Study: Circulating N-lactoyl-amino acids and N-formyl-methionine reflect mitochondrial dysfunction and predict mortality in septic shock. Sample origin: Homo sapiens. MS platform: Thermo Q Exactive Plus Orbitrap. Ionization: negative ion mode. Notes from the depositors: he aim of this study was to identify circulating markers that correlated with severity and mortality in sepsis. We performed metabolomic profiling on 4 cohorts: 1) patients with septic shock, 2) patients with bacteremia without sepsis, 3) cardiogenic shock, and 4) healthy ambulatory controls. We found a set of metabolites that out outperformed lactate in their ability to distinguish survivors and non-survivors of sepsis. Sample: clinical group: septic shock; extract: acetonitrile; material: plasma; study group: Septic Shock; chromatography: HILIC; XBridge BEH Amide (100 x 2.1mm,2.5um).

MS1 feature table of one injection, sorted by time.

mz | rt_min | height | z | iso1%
297.244 | 14.21 | 4.1e4 | - | -
162.893 | 14.21 | 3.8e4 | - | -
132.868 | 14.21 | 3.7e4 | - | -
271.228 | 14.21 | 3.5e4 | - | -
325.184 | 14.23 | 2.2e5 | - | -
241.217 | 14.23 | 7.4e4 | - | -
344.005 | 14.23 | 6.8e4 | - | -
299.259 | 14.23 | 3.9e4 | - | -
130.041 | 14.25 | 1.2e5 | - | -
120.057 | 14.25 | 1.0e5 | - | -
339.200 | 14.25 | 9.5e4 | - | -
116.025 | 14.25 | 8.6e4 | - | -
281.249 | 14.25 | 8.2e4 | - | -
74.025 | 14.25 | 6.7e4 | - | -
269.249 | 14.25 | 5.7e4 | - | -
91.030 | 14.27 | 4.6e5 | - | -
352.213 | 14.27 | 1.3e5 | 1 | 25
220.971 | 14.27 | 1.3e5 | - | -
144.057 | 14.27 | 7.6e4 | - | -
132.057 | 14.27 | 6.9e4 | - | -
235.122 | 14.27 | 6.6e4 | - | -
117.046 | 14.27 | 3.7e4 | - | -
305.927 | 14.27 | 3.7e4 | - | -
156.057 | 14.27 | 3.6e4 | - | -
221.155 | 14.27 | 3.6e4 | - | -
181.052 | 14.27 | 3.3e4 | - | -
227.005 | 14.30 | 6.9e5 | 1 | 3
244.961 | 14.30 | 1.6e5 | - | -
250.982 | 14.30 | 1.4e5 | - | -
134.047 | 14.30 | 8.9e4 | - | -
122.025 | 14.30 | 8.4e4 | - | -
142.041 | 14.30 | 8.2e4 | - | -
228.005 | 14.30 | 6.2e4 | - | -
292.192 | 14.30 | 5.1e4 | - | -
173.957 | 14.32 | 7.9e5 | - | -
167.983 | 14.32 | 1.2e5 | - | -
172.950 | 14.32 | 6.0e4 | - | -
222.968 | 14.32 | 5.3e4 | - | -
232.925 | 14.38 | 9.8e5 | - | -
292.946 | 14.38 | 2.8e5 | - | -
304.928 | 14.38 | 1.7e5 | - | -
285.990 | 14.38 | 9.2e4 | - | -
391.289 | 14.38 | 9.1e4 | 1 | 23
105.047 | 14.38 | 3.3e4 | - | -
294.943 | 14.40 | 3.5e4 | - | -
74.025 | 14.43 | 6.3e4 | - | -
262.955 | 14.45 | 8.5e4 | - | -
328.984 | 14.45 | 4.9e4 | - | -
173.957 | 14.47 | 8.6e5 | - | -
184.994 | 14.47 | 5.1e4 | - | -
164.012 | 14.47 | 4.4e4 | - | -
175.954 | 14.47 | 3.4e4 | - | -
246.981 | 14.49 | 1.8e5 | - | -
233.924 | 14.49 | 1.5e5 | - | -
233.978 | 14.49 | 1.0e5 | 1 | 27
234.922 | 14.49 | 1.0e5 | - | -
257.016 | 14.49 | 8.7e4 | - | -
329.031 | 14.49 | 7.4e4 | - | -
293.945 | 14.49 | 4.6e4 | - | -
189.089 | 14.49 | 4.0e4 | - | -
214.969 | 14.49 | 3.8e4 | - | -
181.010 | 14.51 | 4.2e5 | - | -
336.964 | 14.51 | 7.0e4 | - | -
172.966 | 14.53 | 6.2e4 | - | -
286.974 | 14.53 | 4.5e4 | - | -
196.984 | 14.53 | 4.2e4 | - | -
358.946 | 14.53 | 3.7e4 | - | -
302.948 | 14.53 | 3.5e4 | - | -
330.990 | 14.56 | 3.8e4 | - | -
74.025 | 14.60 | 6.1e4 | - | -
310.902 | 14.71 | 4.6e5 | - | -
254.961 | 14.71 | 3.5e5 | - | -
248.987 | 14.71 | 9.9e4 | - | -
334.939 | 14.71 | 7.4e4 | 1 | 22
293.891 | 14.71 | 6.8e4 | - | -
294.888 | 14.71 | 4.8e4 | - | -
350.861 | 14.71 | 4.5e4 | - | -
190.036 | 14.71 | 3.7e4 | - | -
255.960 | 14.71 | 3.6e4 | - | -
197.994 | 14.73 | 1.1e5 | - | -
311.902 | 14.73 | 9.4e4 | - | -
374.328 | 14.73 | 8.8e4 | - | -
348.935 | 14.73 | 7.3e4 | 1 | 26
276.943 | 14.73 | 6.8e4 | - | -
291.084 | 14.73 | 6.1e4 | - | -
252.979 | 14.73 | 5.1e4 | - | -
376.307 | 14.73 | 3.6e4 | - | -
315.042 | 14.75 | 9.9e5 | 1 | 11
173.957 | 14.75 | 8.6e5 | - | -
292.892 | 14.75 | 3.1e5 | - | -
286.912 | 14.75 | 2.6e5 | - | -
418.902 | 14.75 | 1.3e5 | - | -
313.053 | 14.75 | 1.0e5 | 1 | 17
370.869 | 14.75 | 8.6e4 | - | -
381.977 | 14.75 | 4.1e4 | - | -
136.936 | 14.75 | 3.8e4 | - | -
268.998 | 14.75 | 3.6e4 | - | -
155.947 | 14.77 | 1.1e5 | - | -
172.952 | 14.77 | 5.8e4 | - | -
360.935 | 14.77 | 4.9e4 | - | -
474.843 | 14.77 | 4.5e4 | - | -
211.931 | 14.79 | 4.2e4 | - | -
287.912 | 14.79 | 4.0e4 | - | -
209.934 | 14.81 | 1.2e5 | - | -
240.871 | 14.84 | 1.7e5 | - | -
238.870 | 14.84 | 1.2e5 | - | -
234.872 | 14.84 | 9.8e4 | - | -
312.899 | 14.84 | 6.7e4 | - | -
239.872 | 14.84 | 6.4e4 | - | -
236.870 | 14.84 | 6.3e4 | - | -
162.893 | 14.84 | 4.6e4 | - | -
419.901 | 14.84 | 3.5e4 | - | -
210.932 | 14.86 | 4.7e5 | - | -
256.961 | 14.86 | 1.7e5 | - | -
288.909 | 14.86 | 1.2e5 | - | -
167.021 | 14.86 | 9.8e4 | - | -
198.991 | 14.86 | 8.9e4 | - | -
338.895 | 14.86 | 7.7e4 | - | -
172.951 | 14.86 | 6.3e4 | - | -
242.873 | 14.86 | 6.0e4 | - | -
396.865 | 14.86 | 5.4e4 | - | -
414.876 | 14.86 | 5.2e4 | - | -
318.848 | 14.86 | 3.8e4 | - | -
417.905 | 14.86 | 3.6e4 | - | -
174.962 | 14.88 | 1.3e5 | - | -
156.944 | 14.88 | 6.9e4 | - | -
270.935 | 14.88 | 5.5e4 | - | -
178.984 | 14.88 | 4.5e4 | - | -
440.885 | 14.88 | 4.3e4 | - | -
74.025 | 15.05 | 8.2e4 | - | -
122.025 | 15.10 | 7.8e4 | - | -
84.951 | 15.12 | 4.0e5 | - | -
256.920 | 15.12 | 6.1e4 | - | -
85.005 | 15.23 | 4.6e5 | - | -
